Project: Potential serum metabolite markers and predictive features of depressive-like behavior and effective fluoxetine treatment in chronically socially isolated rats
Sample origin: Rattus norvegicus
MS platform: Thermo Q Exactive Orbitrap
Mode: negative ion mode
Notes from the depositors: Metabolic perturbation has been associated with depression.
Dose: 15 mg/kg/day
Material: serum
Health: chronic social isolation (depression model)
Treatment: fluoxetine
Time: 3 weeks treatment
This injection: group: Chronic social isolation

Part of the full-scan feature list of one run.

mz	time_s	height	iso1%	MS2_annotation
885.5504	416	2.7e6	49
514.2840	416	2.0e6	28
857.5191	420	1.4e6	50
213.9765	420	1.0e6	15
861.5502	423	7.4e5	47
240.0186	427	1.4e6	-
742.5395	427	9.5e5	49
833.5189	427	9.5e5	45
61.9883	433	9.6e5	-
377.0698	443	6.4e5	18
166.0188	447	7.1e6	4
112.9870	447	7.0e5	-
199.9974	450	8.6e5	14
171.0784	450	6.3e5	9
205.9790	453	2.8e6	17
457.2359	453	9.7e5	25
91.0043	457	1.2e6	-
197.0673	457	8.6e5	9
151.0622	457	8.3e5	-
433.2358	457	6.9e5	20	C21H39O7P [M-H]-
89.0250	460	4.1e7	4	C3H5O3-
232.9855	460	1.0e6	6
230.9875	460	9.9e5	-
80.9171	463	3.9e7	-
78.9192	463	3.8e7	-
294.6884	463	5.5e6	4
177.8704	463	3.7e6	-
160.8440	463	3.2e6	-
375.6047	463	2.4e6	2
298.6842	463	2.0e6	3
373.6067	463	1.8e6	3
179.8684	463	1.8e6	-
175.8724	463	1.8e6	-
292.6905	463	1.7e6	7
158.8460	463	1.7e6	-
162.8420	463	1.6e6	-
274.8221	463	9.9e5	-
276.8199	463	9.6e5	-
222.7652	463	8.8e5	-
224.7633	463	7.2e5	-
300.0086	463	7.2e5	-
302.0065	463	7.0e5	9
80.9172	466	3.4e7	-
436.2831	473	1.8e6	-	C21H43NO6P-
197.0672	473	7.0e5	-
151.0622	473	6.9e5	-
124.9926	476	1.4e7	2
152.0033	476	6.4e5	-
283.0683	476	6.3e5	-
480.3098	480	1.1e7	24
500.2781	480	4.3e6	26
619.2890	480	1.8e6	28
336.0724	480	1.5e6	14	C15H14NO8-
452.2785	483	9.0e6	22	LPE 16:0, C21H44NO7P [M-H]-
476.2783	483	8.3e6	24
599.3203	483	5.5e6	30
243.0624	483	5.1e6	-	C9H11N2O6-
478.2941	483	2.8e6	26
283.0782	483	1.0e6	-
91.0043	483	9.6e5	-
256.0595	483	9.5e5	-
466.2937	483	7.2e5	-	LPE 17:0, C22H46NO7P [M-H]-
145.0153	483	6.6e5	6
266.0880	483	5.6e5	8
571.2888	486	1.1e6	28	LPI 16:0, C25H49O12P [M-H]-
61.9883	486	8.6e5	-
149.9955	486	7.0e5	-
112.9870	490	8.4e5	-
89.0251	496	3.1e7	-
826.5609	496	2.2e6	49
854.5923	496	1.4e6	52	PC 38:4, C46H84NO8P [M+HCOO]-
828.5744	500	1.0e6	46
802.5618	503	8.0e6	47	PC 34:2, C42H80NO8P [M+HCOO]-
830.5918	503	1.7e6	49	PC 36:2, C44H84NO8P [M+HCOO]-
194.1040	507	8.4e6	8
164.0728	507	6.7e6	10
174.0997	507	9.3e5	-
344.1349	507	6.0e5	-
818.5556	510	2.0e6	44
778.5611	510	6.3e5	47
269.0876	513	1.3e6	9
215.0334	516	3.8e6	6
130.0885	516	3.3e6	7
105.0205	516	1.7e6	3
119.0362	516	1.1e6	4
145.0153	516	1.0e6	6
242.0520	516	9.0e5	-
101.0254	516	7.1e5	4
71.0139	516	6.7e5	4
103.0411	516	6.0e5	-
157.0377	520	9.4e7	4
89.0250	520	4.4e7	4
114.0321	520	9.4e6	-
97.0052	520	2.6e6	-
61.9882	520	1.9e6	-
135.0312	520	1.8e6	4
87.0093	520	1.7e6	-
149.0465	520	1.5e6	6
158.0347	520	1.3e6	-
91.0043	520	1.2e6	-
145.0154	520	9.3e5	7
92.0351	520	7.0e5	-
133.0154	520	6.9e5	5
272.0889	526	2.2e7	11
226.0839	526	1.0e7	-
112.9870	526	9.1e5	2
90.0284	529	1.4e6	-
276.0174	529	9.7e5	6
857.6755	529	7.3e5	54	C48H94N2O8P-
167.0220	536	8.3e7	6
747.5661	536	7.7e6	46
139.0525	536	1.6e6	-
302.0992	536	1.3e6	-
201.1251	536	1.3e6	-
168.0193	536	1.3e6	-
745.5505	536	1.0e6	45	C39H77N2O6P [M+HCOO]-
203.0833	539	4.2e7	12
224.0239	539	1.9e7	-
124.0086	539	3.8e6	-
256.0940	539	3.1e6	-
170.9978	539	2.4e6	-
516.2670	539	1.5e6	-
90.0284	539	1.4e6	3
253.1195	539	8.0e5	-
300.0393	539	6.2e5	10
588.3314	546	2.6e7	32	LPC 20:4, C28H50NO7P [M+HCOO]-
181.0726	546	3.4e6	5
612.3311	546	3.0e6	-
614.3470	546	1.3e6	-
594.3775	546	1.1e6	-
528.3092	546	1.0e6	24
227.0778	546	7.7e5	-
592.3620	546	7.5e5	28	LPC 20:2, C28H54NO7P [M+HCOO]-
582.3780	546	6.8e5	-
568.3628	549	4.4e7	30	LPC 18:0, C26H54NO7P [M+HCOO]-
566.3469	549	1.2e7	29	LPC 18:1, C26H52NO7P [M+HCOO]-
554.3463	549	2.4e6	26
508.3406	549	1.9e6	28
63.2648	549	6.2e5	-
62.9294	549	5.9e5	-
506.3249	549	5.9e5	20
540.3312	552	5.8e7	28	LPC 16:0, C24H50NO7P [M+HCOO]-
564.3312	552	2.5e7	30	LPC 18:2, C26H50NO7P [M+HCOO]-
504.3092	552	1.2e6	29	C25H47NO7P-
60.1501	552	8.4e5	-
480.3096	556	4.4e6	23	C23H47NO7P-
554.3018	556	3.9e6	32
148.0450	556	1.5e6	-
538.3146	556	1.5e6	30
526.3148	556	1.3e6	26
132.8691	556	5.9e5	-
530.3020	559	2.4e7	27
558.3331	559	1.8e6	32
516.2860	559	1.7e6	-
528.2861	559	1.1e6	-
710.3662	559	8.5e5	36
175.0256	559	8.4e5	-
556.3178	559	8.1e5	36
512.2988	559	6.0e5	-
160.8430	562	9.7e6	-
217.0484	562	5.1e6	-
181.0726	562	7.7e5	-
197.8087	566	1.2e7	2
195.8115	566	9.5e6	2
516.3221	566	1.3e6	-
269.1255	566	1.2e6	-
193.8162	566	6.1e5	-
278.0547	569	3.5e6	-
101.0253	569	1.8e6	6
91.0043	569	1.5e6	-
201.8028	569	1.1e6	-
303.9208	569	6.4e5	-
339.8976	569	6.3e5	-
341.8944	569	6.1e5	-
131.0360	569	5.8e5	-
215.0335	572	5.1e8	7
225.0619	572	6.2e7	8
179.0570	572	4.8e7	7
89.0250	572	4.7e7	3
119.0362	572	5.2e6	3
161.0466	572	5.1e6	6
395.0960	572	5.1e6	12
71.0139	572	4.9e6	-
113.0258	572	4.8e6	6
143.0360	572	3.1e6	5
217.0215	572	1.2e6	-
217.0193	572	1.2e6	-
269.0878	572	1.1e6	-
87.0093	575	2.1e6	-
165.0347	575	1.1e6	-
92.0351	575	7.3e5	-
259.1295	579	1.4e6	-	C11H19N2O5-
162.8402	582	1.5e7	3
245.0433	582	9.3e6	8
158.8477	582	9.2e5	-
92.9287	582	9.0e5	-
116.0730	582	8.0e5	-
525.0338	582	7.7e5	18
132.8690	582	7.5e5	-
94.9258	582	6.7e5	-
87.9732	585	1.3e6	-
262.0133	585	9.3e5	16
140.9771	588	2.8e6	-
195.9768	588	2.7e6	-
70.9461	588	2.6e6	-
142.9740	588	2.6e6	-
193.9797	588	2.1e6	-
72.9432	588	1.9e6	-
197.9738	588	1.3e6	-
192.0806	588	1.3e6	-
134.8959	588	1.2e6	-
89.9703	588	1.0e6	-
80.9752	588	9.6e5	-
301.9825	588	8.2e5	-
144.9710	588	7.4e5	-
248.9795	588	7.4e5	-
462.9893	588	6.2e5	-
125.9476	588	6.0e5	-
329.4827	588	5.8e5	-
356.9828	588	5.6e5	-
303.9793	588	5.6e5	-
87.0093	595	3.8e6	-
139.9858	595	2.6e6	-
257.8194	595	1.8e6	-
255.8223	595	1.7e6	-
245.1142	595	6.6e5	-
103.0411	595	6.3e5	-
259.8159	595	5.6e5	-
90.0286	598	1.6e6	-
175.0256	598	1.1e6	6
188.0935	601	1.6e6	-
152.0494	601	5.9e5	-
180.0674	604	4.2e7	10
360.1301	604	3.4e7	15
162.0782	604	6.9e6	7
297.1453	604	5.9e6	-
190.0946	604	4.2e6	-
370.1569	604	3.5e6	-
477.2084	604	3.3e6	-
135.0312	604	3.1e6	-
85.0300	604	1.7e6	-
61.9882	604	1.2e6	-
119.0515	604	1.1e6	-
92.0352	604	9.5e5	-
206.0497	604	7.8e5	-
342.1404	604	5.9e5	-
225.0621	608	2.6e8	8
179.0570	608	2.0e8	7
89.0250	608	8.6e7	3
113.0258	608	2.4e7	5
71.0139	608	2.4e7	3
161.0466	608	2.3e7	6
119.0363	608	2.1e7	4
101.0255	608	1.6e7	4
143.0361	608	1.3e7	7
269.0876	608	6.4e6	10
131.0362	608	5.0e6	5
87.0094	608	4.8e6	4
149.0466	608	4.7e6	6
359.1194	608	2.7e6	-
182.0467	608	1.8e6	-
405.1247	608	1.4e6	-
165.0413	608	1.1e6	-
95.0147	608	1.0e6	-
75.0089	608	9.1e5	-
125.0256	608	8.2e5	-
242.0521	611	1.4e6	7
294.1192	611	1.1e6	-
177.0413	611	9.8e5	6
223.0463	611	8.6e5	-
61.9882	614	1.5e6	-
207.0515	614	1.5e6	10
212.0241	614	1.2e6	-
275.0538	614	1.2e6	-
135.0312	617	1.3e7	4
133.0155	617	4.0e6	4
147.0311	617	1.3e6	5	C5H7O5-
75.0090	617	1.0e6	-
105.0205	617	9.2e5	-
114.0574	617	7.4e5	-
103.0411	617	7.1e5	5
89.0250	620	4.7e7	4
162.8401	620	1.5e6	-
92.0351	620	9.8e5	-
231.9319	624	1.4e6	-
149.9955	624	6.8e5	5
89.0250	627	5.2e7	3
100.9346	630	1.7e6	-
134.8959	630	1.5e6	-
116.9299	630	1.1e6	-
115.9220	630	1.1e6	-
144.9245	630	1.1e6	-
243.9680	634	1.5e6	-
289.9734	634	8.0e5	-
101.0254	643	6.4e5	-
128.9609	647	9.1e7	2
212.9215	647	6.9e6	3
206.1038	647	3.0e6	9
91.0044	647	1.8e6	-
172.9865	647	1.2e6	4
457.9873	647	8.3e5	-
146.0833	647	7.0e5	-
290.0646	647	6.9e5	-
541.9483	647	5.6e5	-
89.0251	650	3.7e7	-
296.8822	650	1.3e7	4
380.8437	650	1.1e7	5
464.8047	650	7.7e6	7
548.7659	650	6.0e6	9
632.7279	650	3.8e6	9
716.6894	650	2.6e6	17
800.6509	650	1.5e6	-
802.6493	650	1.1e6	-
128.9559	650	5.5e5	-
92.0352	653	8.2e5	-
75.0089	667	5.9e5	-
124.0086	670	1.6e8	2
125.0080	670	1.1e6	-
79.9576	670	1.0e6	-
286.9778	670	6.0e5	-
125.0056	670	5.8e5	-
130.0521	673	3.3e6	6
217.1197	673	1.5e6	-
271.0039	673	9.6e5	-
191.9955	673	7.0e5	-
135.0311	676	1.4e7	4
133.0154	676	1.8e6	6
149.0465	676	1.7e6	6
165.0412	676	1.5e6	-
90.0284	676	1.4e6	-
75.0089	676	7.6e5	-
147.0310	676	7.4e5	-	C5H7O5-
466.1232	676	7.1e5	-
387.1144	676	6.8e5	-
231.9318	676	6.5e5	-
103.0411	676	6.3e5	-
265.0474	676	5.5e5	-
118.0523	679	1.1e8	4
123.0627	679	4.6e6	-
130.0633	683	9.4e6	-
88.0410	683	8.3e6	4
186.0390	683	7.6e6	-
173.0938	683	5.8e6	8
225.0620	683	3.6e6	-
254.0257	683	1.1e6	-
198.0502	686	7.0e6	-
241.0808	686	1.1e6	-
316.9478	689	5.0e7	6
384.9355	689	3.9e7	7
452.9230	689	3.7e7	7
520.9100	689	3.0e7	9
588.8976	689	2.8e7	10
656.8853	689	2.3e7	9
724.8729	689	1.9e7	11
792.8603	689	1.2e7	14
690.8791	689	6.7e6	13
758.8665	689	5.8e6	14
860.8478	689	4.2e6	14
826.8539	689	2.7e6	16
157.0127	689	2.1e6	6
691.3808	689	1.8e6	48
657.3870	689	1.6e6	8
793.3621	689	1.6e6	107
112.9825	689	1.2e6	-
623.3932	689	1.1e6	51
112.9903	689	9.4e5	-
731.8803	689	8.1e5	-
534.9254	689	7.7e5	-
670.9011	689	7.2e5	-
80.5443	689	6.4e5	-
765.8737	689	6.4e5	-
738.8885	689	5.8e5	15
112.9923	689	5.8e5	-
248.9605	692	4.4e7	5
180.9739	692	3.1e7	3
622.8915	692	5.3e6	11
725.3745	692	1.6e6	126
466.9379	692	8.5e5	11
330.9634	692	5.7e5	-
112.9870	695	1.8e8	2
759.3684	695	1.3e6	61
65.4352	695	8.9e5	-
602.9132	695	7.4e5	15
398.9509	695	5.6e5	-
236.0155	702	3.7e6	-
304.0025	702	2.3e6	-
168.0287	702	1.9e6	-
371.9899	702	1.8e6	-
214.0339	702	1.4e6	-
507.9646	702	1.2e6	-
575.9521	702	1.1e6	-
718.4003	702	6.7e5	-
684.4069	702	5.6e5	-
439.9772	705	1.3e6	-
643.9404	705	1.1e6	-
711.9279	705	7.6e5	-
779.9153	705	6.3e5	14
738.9389	705	6.2e5	-
752.3947	705	6.1e5	-
90.0284	712	1.1e6	-
